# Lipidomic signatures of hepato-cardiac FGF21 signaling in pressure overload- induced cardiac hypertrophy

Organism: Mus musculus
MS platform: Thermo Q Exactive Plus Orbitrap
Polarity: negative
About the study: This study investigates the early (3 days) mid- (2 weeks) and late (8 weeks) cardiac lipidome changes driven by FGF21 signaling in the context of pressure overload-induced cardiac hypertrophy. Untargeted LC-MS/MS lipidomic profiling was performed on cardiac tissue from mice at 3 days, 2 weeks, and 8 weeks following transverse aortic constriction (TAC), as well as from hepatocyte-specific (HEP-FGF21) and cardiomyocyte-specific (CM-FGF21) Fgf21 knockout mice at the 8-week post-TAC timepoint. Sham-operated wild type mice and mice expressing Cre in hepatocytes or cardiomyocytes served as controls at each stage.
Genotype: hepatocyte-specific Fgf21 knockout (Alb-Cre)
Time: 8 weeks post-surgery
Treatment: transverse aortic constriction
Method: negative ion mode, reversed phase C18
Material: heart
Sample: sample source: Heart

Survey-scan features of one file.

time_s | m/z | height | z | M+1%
803 | 214.9931 | 9.7e4 | - | -
803 | 230.9881 | 7.9e4 | - | -
803 | 477.0376 | 7.4e4 | - | -
803 | 597.0556 | 6.5e4 | - | -
804 | 804.5931 | 3.4e5 | - | -
804 | 210.8479 | 2.2e5 | - | -
804 | 338.8581 | 1.4e5 | - | -
804 | 879.5961 | 1.0e5 | - | -
804 | 726.5817 | 9.6e4 | - | -
804 | 209.0035 | 8.6e4 | - | -
804 | 265.0106 | 7.4e4 | - | -
804 | 483.0088 | 6.7e4 | - | -
804 | 483.0457 | 5.9e4 | - | -
805 | 798.6030 | 4.1e5 | 1 | 60
805 | 333.0185 | 9.2e4 | - | -
805 | 657.0568 | 6.5e4 | - | -
805 | 268.9857 | 6.1e4 | - | -
806 | 942.6356 | 3.9e5 | 1 | 65
806 | 199.8502 | 2.3e5 | - | -
806 | 818.6295 | 1.6e5 | - | -
806 | 208.8484 | 8.8e4 | - | -
806 | 367.0040 | 6.7e4 | - | -
806 | 742.5765 | 6.5e4 | - | -
806 | 190.0864 | 5.9e4 | - | -
807 | 804.5816 | 2.8e5 | - | -
807 | 912.6718 | 2.5e5 | - | -
807 | 680.5763 | 1.3e5 | - | -
807 | 300.9919 | 8.3e4 | - | -
808 | 848.6188 | 4.0e5 | 1 | 55
808 | 654.5606 | 2.6e5 | - | -
808 | 850.6668 | 1.1e5 | - | -
808 | 1072.7387 | 1.1e5 | 1 | 71
809 | 247.8922 | 3.0e5 | - | -
809 | 217.8776 | 2.8e5 | - | -
809 | 218.8772 | 1.2e5 | - | -
809 | 173.8813 | 6.6e4 | - | -
809 | 714.6249 | 6.0e4 | - | -
810 | 807.6118 | 8.8e4 | - | -
810 | 427.0212 | 6.3e4 | - | -
811 | 907.6947 | 9.6e4 | - | -
811 | 827.5988 | 8.5e4 | - | -
811 | 607.0593 | 7.1e4 | - | -
811 | 713.6211 | 1.0e5 | - | -
811 | 417.0173 | 7.5e4 | - | -
811 | 173.1002 | 5.9e4 | - | -
812 | 835.6482 | 4.0e5 | 1 | 44
812 | 785.6570 | 2.7e5 | 1 | 35
812 | 994.6067 | 1.9e5 | 1 | 74
812 | 993.6075 | 1.6e5 | - | -
812 | 913.6639 | 1.6e5 | 1 | 71
812 | 786.6484 | 1.5e5 | - | -
812 | 840.6232 | 8.3e4 | - | -
812 | 1046.8637 | 8.0e4 | - | -
812 | 946.6919 | 7.6e4 | - | -
812 | 205.0086 | 7.3e4 | - | -
812 | 591.0475 | 7.1e4 | - | -
812 | 641.0450 | 6.6e4 | - | -
812 | 577.0318 | 6.1e4 | - | -
812 | 595.0227 | 6.0e4 | - | -
812 | 274.9959 | 6.0e4 | - | -
814 | 877.7028 | 2.1e5 | 1 | 49
814 | 654.5799 | 1.2e5 | - | -
814 | 823.6255 | 8.3e4 | - | -
814 | 575.0530 | 6.6e4 | - | -
814 | 531.0470 | 5.9e4 | - | -
814 | 848.6389 | 9.8e4 | - | -
814 | 751.5668 | 9.2e4 | - | -
814 | 533.0426 | 7.6e4 | - | -
814 | 513.0189 | 6.8e4 | - | -
815 | 637.5896 | 3.1e5 | 1 | 46
816 | 806.6083 | 3.7e5 | 1 | 55
816 | 874.6550 | 1.6e5 | 1 | 58
816 | 640.5896 | 1.2e5 | - | -
817 | 517.0307 | 6.2e4 | - | -
818 | 1024.7392 | 2.3e5 | 1 | 70
819 | 242.9057 | 3.1e5 | - | -
819 | 199.8502 | 2.6e5 | - | -
819 | 710.6314 | 2.0e5 | 1 | 63
819 | 1050.7547 | 1.6e5 | - | -
819 | 210.8478 | 1.4e5 | - | -
819 | 218.8773 | 1.3e5 | - | -
819 | 206.9719 | 1.0e5 | - | -
819 | 485.0246 | 6.8e4 | - | -
820 | 336.8563 | 3.0e5 | - | -
820 | 174.9550 | 1.1e5 | - | -
820 | 727.6217 | 9.1e4 | - | -
820 | 1056.7416 | 8.9e4 | - | -
820 | 367.0040 | 6.6e4 | - | -
820 | 221.0241 | 6.0e4 | - | -
821 | 678.6051 | 3.1e5 | - | -
821 | 171.8842 | 2.4e5 | - | -
821 | 365.0247 | 8.3e4 | - | -
821 | 304.8661 | 6.9e4 | - | -
821 | 230.9882 | 6.0e4 | - | -
822 | 820.6452 | 2.1e5 | 1 | 48
822 | 786.6031 | 1.5e5 | 1 | 54
822 | 190.8583 | 1.5e5 | - | -
822 | 846.6603 | 1.3e5 | 1 | 59
822 | 192.8554 | 9.4e4 | - | -
822 | 173.8813 | 8.3e4 | - | -
822 | 152.9101 | 7.1e4 | - | -
822 | 232.9296 | 6.7e4 | - | -
822 | 197.8071 | 6.5e4 | - | -
822 | 180.8894 | 6.5e4 | - | -
823 | 684.6155 | 1.9e5 | 1 | 44
823 | 808.6238 | 1.4e5 | - | -
823 | 219.8748 | 1.3e5 | - | -
823 | 701.6059 | 1.2e5 | - | -
823 | 249.8919 | 1.1e5 | - | -
823 | 197.8514 | 9.9e4 | - | -
824 | 247.8922 | 4.1e5 | - | -
824 | 859.6641 | 4.0e5 | - | -
824 | 956.6515 | 2.0e5 | - | -
824 | 245.8243 | 1.9e5 | - | -
824 | 246.8949 | 1.3e5 | - | -
824 | 782.6079 | 1.2e5 | - | -
824 | 195.8544 | 9.0e4 | - | -
824 | 175.0866 | 6.6e4 | - | -
824 | 413.0258 | 6.1e4 | - | -
824 | 197.9056 | 6.1e4 | - | -
825 | 874.7001 | 3.3e5 | 1 | 51
825 | 199.8502 | 2.9e5 | - | -
825 | 832.6257 | 1.7e5 | 1 | 51
825 | 704.6207 | 8.6e4 | - | -
825 | 176.9970 | 7.1e4 | - | -
826 | 334.8557 | 2.2e5 | - | -
826 | 900.6718 | 1.3e5 | 1 | 54
826 | 321.0182 | 8.0e4 | - | -
826 | 1055.7341 | 7.7e4 | - | -
826 | 174.8869 | 6.0e4 | - | -
827 | 847.6916 | 3.1e5 | 1 | 43
827 | 792.5825 | 2.4e5 | 1 | 60
827 | 806.6081 | 2.2e5 | 1 | 66
827 | 893.6678 | 1.6e5 | - | -
827 | 836.6182 | 1.4e5 | - | -
827 | 397.0312 | 6.9e4 | - | -
827 | 247.8989 | 6.1e4 | - | -
828 | 245.9032 | 1.6e5 | - | -
828 | 1018.7424 | 1.6e5 | - | -
828 | 962.6874 | 1.4e5 | - | -
828 | 885.7076 | 1.9e5 | 1 | 51
828 | 289.0118 | 6.9e4 | - | -
829 | 758.6076 | 1.6e5 | 1 | 49
829 | 889.6746 | 1.2e5 | - | -
829 | 156.9798 | 1.0e5 | - | -
829 | 231.0047 | 8.1e4 | - | -
829 | 399.0104 | 7.0e4 | - | -
829 | 691.0419 | 6.6e4 | - | -
830 | 973.6696 | 3.7e5 | 1 | 69
830 | 763.6046 | 2.0e5 | 1 | 28
830 | 746.6110 | 1.2e5 | - | -
830 | 182.9865 | 6.6e4 | - | -
830 | 248.9955 | 6.6e4 | - | -
830 | 509.0244 | 6.0e4 | - | -
831 | 849.6638 | 3.5e5 | 1 | 55
831 | 799.6726 | 2.7e5 | 1 | 59
831 | 860.5917 | 2.5e5 | 1 | 31
831 | 927.6798 | 1.9e5 | 1 | 64
831 | 1008.6221 | 1.7e5 | 1 | 91
831 | 862.6549 | 1.5e5 | 1 | 54
831 | 1009.7472 | 1.3e5 | - | -
831 | 1007.6228 | 1.3e5 | - | -
831 | 781.6152 | 1.1e5 | - | -
831 | 800.6645 | 9.8e4 | - | -
831 | 840.6227 | 6.7e4 | - | -
831 | 627.5524 | 6.2e4 | - | -
831 | 1139.8789 | 5.9e4 | - | -
832 | 1479.9552 | 1.8e5 | - | -
832 | 808.6241 | 1.8e5 | 1 | 58
832 | 176.8583 | 1.6e5 | - | -
832 | 473.2830 | 1.2e5 | - | -
832 | 368.9998 | 8.6e4 | - | -
832 | 695.5048 | 7.6e4 | - | -
832 | 331.0028 | 6.7e4 | - | -
832 | 743.6364 | 6.6e4 | - | -
832 | 597.0557 | 6.5e4 | - | -
832 | 1044.8576 | 6.4e4 | - | -
832 | 647.0528 | 6.1e4 | - | -
832 | 726.6457 | 6.1e4 | - | -
832 | 335.0140 | 6.1e4 | - | -
832 | 537.0184 | 6.0e4 | - | -
833 | 1100.7701 | 2.4e5 | 1 | 83
833 | 888.6714 | 2.4e5 | - | -
833 | 230.9881 | 8.5e4 | - | -
833 | 224.9981 | 7.1e4 | - | -
833 | 164.9957 | 6.9e4 | - | -
833 | 527.0348 | 6.7e4 | - | -
833 | 747.6099 | 6.4e4 | - | -
833 | 597.0189 | 6.3e4 | - | -
833 | 557.0255 | 6.0e4 | - | -
833 | 749.5886 | 3.2e5 | 1 | 50
833 | 782.6075 | 1.6e5 | 1 | 42
833 | 469.0297 | 9.5e4 | - | -
833 | 332.9984 | 8.0e4 | - | -
833 | 467.0338 | 6.7e4 | - | -
833 | 353.0048 | 6.4e4 | - | -
833 | 341.1962 | 6.4e4 | - | -
833 | 449.0238 | 6.2e4 | - | -
833 | 477.0182 | 5.9e4 | - | -
834 | 874.6341 | 2.3e5 | 1 | 58
834 | 1480.9591 | 2.0e5 | 1 | 40
834 | 210.8479 | 1.9e5 | - | -
834 | 387.0269 | 1.1e5 | - | -
834 | 413.0060 | 6.6e4 | - | -
834 | 276.9916 | 6.3e4 | - | -
834 | 252.9904 | 5.9e4 | - | -
835 | 1000.7388 | 2.5e5 | 1 | 72
835 | 319.0024 | 8.2e4 | - | -
835 | 601.0311 | 8.1e4 | - | -
835 | 284.9969 | 6.6e4 | - | -
835 | 675.0473 | 6.2e4 | - | -
835 | 367.0204 | 6.2e4 | - | -
835 | 719.0540 | 5.9e4 | - | -
836 | 431.0161 | 7.2e4 | - | -
836 | 413.0258 | 6.1e4 | - | -
837 | 1026.7548 | 2.1e5 | 1 | 77
837 | 198.8636 | 1.2e5 | - | -
838 | 206.9417 | 3.2e5 | - | -
838 | 325.1810 | 2.2e5 | - | -
838 | 938.6871 | 1.0e5 | - | -
838 | 445.0120 | 6.6e4 | - | -
838 | 232.9295 | 6.4e4 | - | -
838 | 615.0460 | 6.2e4 | - | -
838 | 171.8841 | 2.5e5 | - | -
838 | 212.9974 | 9.7e4 | - | -
838 | 698.6313 | 8.6e4 | - | -
838 | 301.0119 | 7.9e4 | - | -
838 | 403.0217 | 7.1e4 | - | -
839 | 203.9402 | 3.1e5 | - | -
839 | 1076.7702 | 1.8e5 | 1 | 71
839 | 826.6341 | 1.7e5 | - | -
839 | 238.9321 | 8.7e4 | - | -
839 | 529.0307 | 8.3e4 | - | -
839 | 487.0206 | 8.3e4 | - | -
839 | 1034.7576 | 8.0e4 | - | -
839 | 219.0044 | 7.6e4 | - | -
839 | 543.0467 | 7.5e4 | - | -
839 | 401.0427 | 7.4e4 | - | -
839 | 631.0411 | 7.2e4 | - | -
839 | 197.9055 | 7.2e4 | - | -
839 | 633.0374 | 6.3e4 | - | -
839 | 269.0021 | 6.3e4 | - | -
840 | 1011.8722 | 1.0e5 | 1 | 75
840 | 308.9981 | 8.5e4 | - | -
840 | 152.9956 | 7.9e4 | - | -
840 | 389.0060 | 7.2e4 | - | -
840 | 202.8564 | 6.5e4 | - | -
840 | 244.9035 | 6.1e4 | - | -
841 | 199.8502 | 2.6e5 | - | -
841 | 800.6186 | 2.3e5 | 1 | 50
841 | 569.0246 | 8.4e4 | - | -
841 | 353.0047 | 8.0e4 | - | -
841 | 661.0317 | 7.2e4 | - | -
842 | 221.8782 | 1.3e5 | - | -
842 | 174.8869 | 6.3e4 | - | -
843 | 850.6344 | 3.4e5 | 1 | 46
844 | 914.6873 | 3.7e5 | 1 | 61
844 | 176.8583 | 1.8e5 | - | -
845 | 240.8251 | 3.2e5 | - | -
845 | 807.6014 | 1.8e5 | - | -
845 | 682.5917 | 1.7e5 | - | -
845 | 1057.7491 | 1.7e5 | 1 | 84
845 | 862.7120 | 1.5e5 | 1 | 47
845 | 264.9908 | 7.8e4 | - | -
845 | 230.9881 | 7.0e4 | - | -
846 | 746.6146 | 1.1e5 | - | -
848 | 1481.9711 | 9.7e4 | 1 | 67
849 | 155.8858 | 2.6e5 | - | -
849 | 984.7439 | 1.9e5 | 1 | 70
849 | 330.8576 | 1.8e5 | - | -
849 | 826.6344 | 1.8e5 | 1 | 76
849 | 176.8584 | 1.7e5 | - | -
849 | 222.9994 | 9.1e4 | - | -
849 | 890.6978 | 7.3e4 | - | -
850 | 239.0144 | 6.0e4 | - | -
851 | 385.0314 | 6.1e4 | - | -
852 | 668.6207 | 1.9e5 | - | -
852 | 219.8780 | 1.8e5 | - | -
852 | 230.9871 | 6.7e4 | - | -
853 | 1011.8725 | 2.1e5 | 1 | 73
853 | 1028.8632 | 1.3e5 | 1 | 79
853 | 1125.8500 | 9.1e4 | 1 | 71
853 | 304.8661 | 6.1e4 | - | -
854 | 333.8566 | 2.0e5 | - | -
854 | 163.8865 | 1.8e5 | - | -
854 | 234.9292 | 1.3e5 | - | -
854 | 202.9929 | 8.2e4 | - | -
854 | 421.0121 | 7.1e4 | - | -
854 | 221.0241 | 6.0e4 | - | -
855 | 244.8229 | 3.8e5 | - | -
855 | 248.8256 | 2.4e5 | - | -
855 | 706.6363 | 2.1e5 | 1 | 49
855 | 220.8769 | 2.0e5 | - | -
855 | 332.8560 | 1.5e5 | - | -
855 | 729.6371 | 1.3e5 | - | -
855 | 235.9305 | 7.6e4 | - | -
855 | 784.6235 | 6.7e4 | - | -
856 | 712.6469 | 1.9e5 | 1 | 62
856 | 177.8879 | 6.6e4 | - | -
856 | 252.9905 | 6.0e4 | - | -
856 | 670.5920 | 3.1e5 | 1 | 29
856 | 794.5981 | 3.0e5 | 1 | 63
856 | 485.0246 | 6.4e4 | - | -
857 | 210.8478 | 1.9e5 | - | -
857 | 175.8877 | 1.1e5 | - | -
857 | 870.7050 | 8.2e4 | - | -
857 | 230.9882 | 7.4e4 | - | -
857 | 483.0090 | 6.7e4 | - | -
857 | 279.0064 | 6.3e4 | - | -
857 | 255.0261 | 6.1e4 | - | -
857 | 418.9965 | 6.1e4 | - | -
858 | 814.6341 | 8.4e4 | - | -
858 | 431.0161 | 6.4e4 | - | -
859 | 199.8502 | 3.6e5 | - | -
859 | 197.8513 | 3.0e5 | - | -
859 | 195.8543 | 2.7e5 | - | -
859 | 192.8554 | 2.6e5 | - | -
859 | 668.6209 | 2.5e5 | - | -
859 | 173.8813 | 2.3e5 | - | -
859 | 1036.7738 | 1.8e5 | 1 | 50
859 | 249.8919 | 1.7e5 | - | -
859 | 172.8291 | 1.3e5 | - | -
859 | 195.8100 | 1.2e5 | - | -
859 | 473.2828 | 1.1e5 | - | -
859 | 218.8751 | 1.1e5 | - | -
859 | 1310.1230 | 1.0e5 | 1 | 98
859 | 219.8322 | 8.9e4 | - | -
859 | 247.8988 | 8.8e4 | - | -
859 | 155.8644 | 8.8e4 | - | -
859 | 222.8736 | 8.2e4 | - | -
859 | 410.1627 | 7.1e4 | - | -
859 | 303.0074 | 6.6e4 | - | -
859 | 493.0128 | 6.5e4 | - | -
859 | 396.1469 | 6.2e4 | - | -
859 | 515.0518 | 6.0e4 | - | -
859 | 353.0047 | 6.0e4 | - | -
860 | 190.8583 | 4.0e5 | - | -
860 | 219.8747 | 3.4e5 | - | -
860 | 637.5894 | 2.6e5 | 1 | 36
860 | 201.8582 | 2.2e5 | - | -
860 | 170.8321 | 2.1e5 | - | -
860 | 210.8479 | 2.1e5 | - | -
860 | 258.9008 | 1.8e5 | - | -
860 | 153.8673 | 1.7e5 | - | -
860 | 168.8351 | 1.7e5 | - | -
860 | 197.8071 | 1.6e5 | - | -
860 | 218.8774 | 1.6e5 | - | -
860 | 746.6147 | 1.4e5 | - | -
860 | 1035.7647 | 1.1e5 | - | -
860 | 713.6209 | 1.1e5 | - | -
860 | 163.8391 | 1.1e5 | - | -
860 | 224.8706 | 1.0e5 | - | -
860 | 165.8361 | 9.9e4 | - | -
860 | 200.8504 | 8.3e4 | - | -
860 | 429.0370 | 8.2e4 | - | -
860 | 220.8725 | 8.2e4 | - | -
860 | 236.8414 | 8.0e4 | - | -
860 | 152.9101 | 7.0e4 | - | -
860 | 349.0136 | 6.7e4 | - | -
860 | 247.1086 | 6.3e4 | - | -
860 | 201.8471 | 6.2e4 | - | -
861 | 1054.7861 | 3.0e5 | 1 | 64
861 | 212.9102 | 8.7e4 | - | -
862 | 435.0274 | 6.0e4 | - | -
862 | 180.8894 | 7.7e4 | - | -
863 | 176.8583 | 1.9e5 | - | -
863 | 199.8041 | 8.0e4 | - | -
864 | 187.8878 | 3.9e5 | - | -
865 | 212.9971 | 6.3e4 | - | -
865 | 177.9074 | 6.0e4 | - | -
866 | 890.6868 | 1.2e5 | 1 | 39
866 | 887.7238 | 1.1e5 | - | -
866 | 839.6197 | 6.6e4 | - | -
867 | 222.8777 | 2.6e5 | - | -
867 | 245.8243 | 2.2e5 | - | -
867 | 335.8568 | 1.3e5 | - | -
867 | 216.8532 | 7.6e4 | - | -
868 | 243.8241 | 4.1e5 | - | -
868 | 779.5994 | 3.0e5 | 1 | 64
868 | 176.8583 | 1.8e5 | - | -
868 | 1004.7703 | 1.3e5 | - | -
869 | 916.7029 | 1.1e5 | 1 | 67
869 | 334.8556 | 2.0e5 | - | -
869 | 230.9312 | 1.0e5 | - | -
869 | 451.0028 | 6.2e4 | - | -
870 | 242.8234 | 2.1e5 | - | -
870 | 305.0032 | 5.9e4 | - | -
871 | 180.9724 | 5.9e4 | - | -
872 | 236.9299 | 1.9e5 | - | -
872 | 230.9869 | 7.0e4 | - | -
873 | 684.6073 | 4.0e5 | 1 | 48
873 | 200.9392 | 2.9e5 | - | -
873 | 828.6501 | 2.1e5 | 1 | 50
873 | 233.9303 | 1.3e5 | - | -
873 | 206.9879 | 7.9e4 | - | -
873 | 1012.7750 | 2.4e5 | 1 | 71
873 | 178.8873 | 1.5e5 | - | -
873 | 176.8865 | 9.9e4 | - | -
874 | 1038.7903 | 9.3e4 | - | -
874 | 172.8886 | 9.3e4 | - | -
